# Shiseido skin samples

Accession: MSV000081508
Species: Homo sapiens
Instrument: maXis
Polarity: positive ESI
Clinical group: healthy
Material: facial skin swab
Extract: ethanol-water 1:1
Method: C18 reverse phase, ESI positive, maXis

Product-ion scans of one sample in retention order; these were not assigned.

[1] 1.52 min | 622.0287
mass/charge	norm. int. %
229.936	12
239.214	3
243.014	3
248.001	7
254.932	11
284.988	4
321.007	8
330.797	9
352.316	2
352.960	16
366.257	3
375.191	16
393.975	9
398.975	4
413.959	4
429.819	12
467.956	6
473.291	9
477.977	4
540.006	25
558.027	21
603.789	8
622.032	100

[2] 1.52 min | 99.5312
mass/charge	norm. int. %
89.022	49
90.527	51
97.011	34
99.530	100

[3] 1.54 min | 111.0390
mass/charge	norm. int. %
87.004	27
88.029	28
90.528	59
91.616	12
98.513	46
99.013	27
99.531	100
108.516	29

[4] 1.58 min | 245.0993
mass/charge	norm. int. %
204.165	10
210.905	12
216.959	7
219.055	9
224.052	10
245.099	100

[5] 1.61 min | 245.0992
mass/charge	norm. int. %
98.967	3
201.951	18
204.971	4
212.936	10
219.043	5
223.014	7
245.098	100

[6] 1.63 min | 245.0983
mass/charge	norm. int. %
125.126	2
147.996	9
184.113	8
194.062	9
208.888	5
227.783	2
229.036	7
239.926	10
245.101	100

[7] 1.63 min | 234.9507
mass/charge	norm. int. %
130.080	7
148.985	5
161.087	33
163.034	33
171.029	29
175.033	30
189.038	11
191.057	57
191.114	11
191.939	35
192.068	13
194.930	45
198.928	27
207.023	29
207.050	44
209.068	55
216.054	21
219.056	100
222.922	37
225.064	6
234.949	20

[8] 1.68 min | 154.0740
mass/charge	norm. int. %
118.096	100
121.035	99
135.024	89
136.952	87
141.054	87

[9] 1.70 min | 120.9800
mass/charge	norm. int. %
77.923	5
84.960	100
102.971	27
120.981	48

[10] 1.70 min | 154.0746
mass/charge	norm. int. %
100.992	47
106.991	36
118.090	38
125.002	96
125.053	18
132.044	73
133.979	48
137.095	39
154.073	100

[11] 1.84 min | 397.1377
mass/charge	norm. int. %
175.027	6
189.043	4
263.077	14
307.101	15
351.133	100
352.133	12

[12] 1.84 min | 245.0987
mass/charge	norm. int. %
98.074	2
116.932	4
165.992	10
173.083	7
209.036	6
211.023	6
227.090	7
245.101	100

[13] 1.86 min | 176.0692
mass/charge	norm. int. %
97.007	4
117.091	5
124.998	4
132.047	6
140.957	4
141.959	5
147.986	3
153.949	1
154.057	11
154.080	4
155.067	3
156.972	5
157.089	4
158.006	10
158.969	4
163.026	4
176.071	100

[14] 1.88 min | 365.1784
mass/charge	norm. int. %
115.958	10
117.094	12
258.880	10
300.868	3
301.886	4
317.198	5
319.111	3
321.025	7
341.874	6
362.984	5
365.180	100

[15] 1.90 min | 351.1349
mass/charge	norm. int. %
101.063	28
147.086	5
197.107	22
208.058	14
216.939	9
219.040	14
219.075	24
224.157	26
234.859	21
237.041	26
237.071	29
263.086	30
265.877	22
282.043	26
303.153	18
307.103	37
307.142	23
323.165	20
332.188	21
334.022	13
347.155	13
349.183	24
351.133	100

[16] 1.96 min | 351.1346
mass/charge	norm. int. %
86.098	11
101.060	13
110.137	2
156.908	2
171.030	7
191.056	7
219.051	12
219.109	2
236.951	3
237.067	24
238.818	1
256.043	5
263.077	18
272.080	6
272.884	8
272.921	6
274.980	6
289.097	7
291.923	9
296.872	7
307.099	8
307.134	6
307.897	11
335.270	5
342.400	9
349.188	9
351.134	100

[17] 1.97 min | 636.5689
mass/charge	norm. int. %
154.053	8
176.069	100
197.133	13
263.077	9
272.887	15
351.128	22
388.451	5
391.000	15
432.932	9
440.496	9
484.968	15
504.979	19
546.016	6
549.662	11
576.859	6

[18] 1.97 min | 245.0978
mass/charge	norm. int. %
102.091	7
141.103	5
199.205	2
201.049	6
209.094	6
245.098	100

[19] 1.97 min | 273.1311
mass/charge	norm. int. %
109.108	5
177.165	6
215.014	4
217.007	6
236.905	5
241.784	1
254.279	2
255.045	1
255.917	9
256.021	4
273.133	100

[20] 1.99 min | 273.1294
mass/charge	norm. int. %
124.078	5
149.129	8
169.086	4
176.068	13
185.112	7
215.022	8
217.117	5
238.886	2
251.031	2
255.048	7
257.048	8
257.244	1
271.213	6
273.131	100

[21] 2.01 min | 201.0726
mass/charge	norm. int. %
87.902	2
96.089	5
154.124	30
155.126	7
155.913	3
166.076	9
174.989	5
177.959	6
178.984	3
181.981	6
184.967	9
201.073	100

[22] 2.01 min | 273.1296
mass/charge	norm. int. %
95.049	6
108.937	2
147.042	7
148.958	4
216.013	5
218.932	6
219.113	9
237.067	7
257.003	5
257.023	5
273.133	100

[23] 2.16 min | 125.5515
mass/charge	norm. int. %
105.039	100

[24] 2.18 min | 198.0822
mass/charge	norm. int. %
145.013	2
145.053	3
152.060	1
154.057	14
163.024	2
167.064	2
176.070	26
189.039	1
193.038	2
198.083	100

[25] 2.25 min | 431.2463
mass/charge	norm. int. %
83.050	11
89.064	13
101.059	17
107.068	7
133.087	13
145.089	4
163.098	11
175.095	8
204.865	11
207.114	8
211.142	8
219.116	11
220.126	6
225.126	7
234.100	8
244.138	6
263.150	8
269.166	6
281.157	6
282.165	7
299.900	9
312.846	8
315.838	3
316.981	5
328.963	7
350.837	12
351.129	8
359.202	9
387.212	8
388.901	8
395.163	31
395.203	7
403.052	3
429.260	5
429.294	7
431.248	100

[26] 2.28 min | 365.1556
mass/charge	norm. int. %
101.057	3
115.076	3
132.105	2
183.078	3
185.072	2
185.101	1
207.061	3
269.032	4
306.963	2
321.214	2
331.192	2
337.206	1
346.898	2
349.795	2
363.164	7
363.257	1
365.155	100

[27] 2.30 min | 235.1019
mass/charge	norm. int. %
101.060	7
111.045	6
112.049	7
141.040	8
145.048	7
147.066	5
154.058	9
160.051	9
167.066	1
168.055	5
173.077	10
174.080	6
175.140	10
177.093	7
182.069	25
187.927	7
191.059	11
193.947	8
198.914	5
201.045	6
207.059	5
208.061	5
209.072	4
213.095	12
217.109	7
219.055	20
219.249	1
235.101	100

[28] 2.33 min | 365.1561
mass/charge	norm. int. %
162.820	1
178.072	5
209.047	4
234.870	2
251.088	4
266.982	5
267.054	2
300.889	3
321.004	4
327.209	2
356.260	1
363.163	13
363.203	1
365.158	100

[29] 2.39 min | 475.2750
mass/charge	norm. int. %
89.062	6
131.069	9
133.084	38
133.111	11
145.083	8
158.090	7
173.052	8
187.096	7
189.048	9
189.118	16
207.121	10
207.155	8
209.123	7
211.111	7
219.118	8
225.132	14
239.205	10
251.151	29
259.898	8
263.080	8
267.867	6
313.187	5
314.205	7
325.215	7
329.888	8
369.215	9
388.899	5
401.233	5
430.288	6
439.182	17
440.183	7
442.189	5
446.847	5
458.174	7
473.181	6
475.275	100

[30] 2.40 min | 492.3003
mass/charge	norm. int. %
101.057	4
107.063	5
119.068	4
133.085	7
145.085	7
179.143	4
207.126	9
220.124	4
233.077	5
237.134	5
245.035	5
251.148	5
273.125	6
307.178	5
341.319	4
357.145	5
383.851	7
395.016	5
402.243	6
421.444	4
423.183	5
423.220	41
424.227	6
425.239	7
426.146	5
445.204	51
446.208	11
447.207	7
448.499	5
475.275	100
476.278	32
477.294	4

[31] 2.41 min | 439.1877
mass/charge	norm. int. %
158.088	2
173.162	3
175.910	5
184.039	3
198.128	3
254.881	4
285.138	2
291.921	2
303.034	2
303.119	3
305.087	1
305.766	1
321.322	1
333.022	2
348.010	4
351.004	2
351.128	4
362.140	2
378.214	3
396.170	2
402.937	3
404.197	2
409.875	2
419.976	2
420.159	1
425.217	1
425.280	1
425.306	1
425.919	1
437.230	4
439.188	100

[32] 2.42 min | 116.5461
mass/charge	norm. int. %
105.020	100

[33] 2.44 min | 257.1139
mass/charge	norm. int. %
99.046	13
102.088	24
105.036	3
133.091	11
157.083	11
158.115	9
160.054	3
167.062	18
171.010	12
175.026	3
182.070	24
204.081	56
210.147	13
213.088	9
226.080	10
231.064	8
238.142	14
239.000	5
239.148	23
257.114	100

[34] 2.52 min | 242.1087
mass/charge	norm. int. %
122.030	2
132.040	1
145.055	8
152.058	5
154.058	1
161.068	3
167.064	28
168.062	2
171.124	2
174.076	2
176.074	2
181.040	1
189.049	3
189.078	10
189.124	1
198.078	3
205.041	1
212.006	2
220.094	6
242.110	100

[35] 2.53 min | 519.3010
mass/charge	norm. int. %
89.060	17
99.043	8
101.060	12
133.089	10
133.108	7
139.080	11
145.084	14
151.098	7
177.118	12
189.108	17
195.124	14
207.124	8
218.892	7
233.147	10
246.010	8
247.119	7
251.131	7
265.107	6
269.158	11
282.162	6
295.168	11
307.175	8
313.190	8
359.062	8
369.216	8
379.007	9
414.794	7
457.303	8
461.144	7
466.806	9
474.851	6
498.492	24
507.498	34
507.664	10
508.005	9
519.302	100

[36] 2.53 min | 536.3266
mass/charge	norm. int. %
99.047	5
133.082	11
170.002	4
175.101	4
178.118	6
184.068	4
189.107	5
195.126	10
207.128	6
223.007	5
295.170	6
313.191	7
318.180	5
376.105	5
390.967	6
410.011	5
413.259	4
467.255	23
468.244	5
470.241	5
477.128	5
489.226	53
490.232	17
491.232	7
493.200	4
519.179	4
519.303	100
520.301	27
521.303	10
526.852	7
526.986	5
534.313	5

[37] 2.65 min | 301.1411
mass/charge	norm. int. %
89.059	81
153.923	8
154.056	37
159.065	40
163.026	24
165.091	27
167.040	14
167.070	100
175.027	40
182.071	56
187.101	28
189.045	34
204.084	33
207.057	34
211.089	43
213.040	26
219.050	23
226.096	54
228.121	33
231.050	37
239.093	21
249.069	59
254.150	27
264.906	31
273.014	11
283.161	24
283.188	30
283.222	34
284.007	34
284.177	33
299.168	30

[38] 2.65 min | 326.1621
mass/charge	norm. int. %
111.041	6
117.089	10
124.034	8
175.033	9
192.067	6
193.051	8
194.120	9
197.101	7
211.064	8
217.112	8
219.105	6
249.095	11
251.183	6
262.143	7
272.079	12
280.131	6
283.259	10
288.964	7
289.027	6
289.178	3
305.057	5
309.220	7
323.671	12
324.157	25
326.162	100

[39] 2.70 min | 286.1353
mass/charge	norm. int. %
92.050	1
98.976	1
108.050	2
143.119	1
145.052	1
156.011	4
159.035	1
159.072	1
161.010	1
165.024	1
167.064	2
173.012	1
174.071	2
175.027	2
189.043	2
189.078	2
189.105	1
191.076	1
207.053	2
219.047	1
220.091	1
225.066	1
233.070	2
242.108	3
242.241	1
246.086	1
255.111	2
259.088	1
263.077	4
264.121	15
265.122	2
269.156	1
277.093	2
278.156	1
283.171	1
286.136	100

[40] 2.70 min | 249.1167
mass/charge	norm. int. %
105.072	3
163.024	2
170.949	2
174.071	7
183.076	5
185.073	2
185.902	3
186.079	2
189.040	2
192.081	2
193.066	2
203.071	4
205.089	4
217.083	3
218.095	4
219.055	2
219.104	2
227.102	28
227.958	3
231.100	3
233.071	5
243.970	2
249.116	100
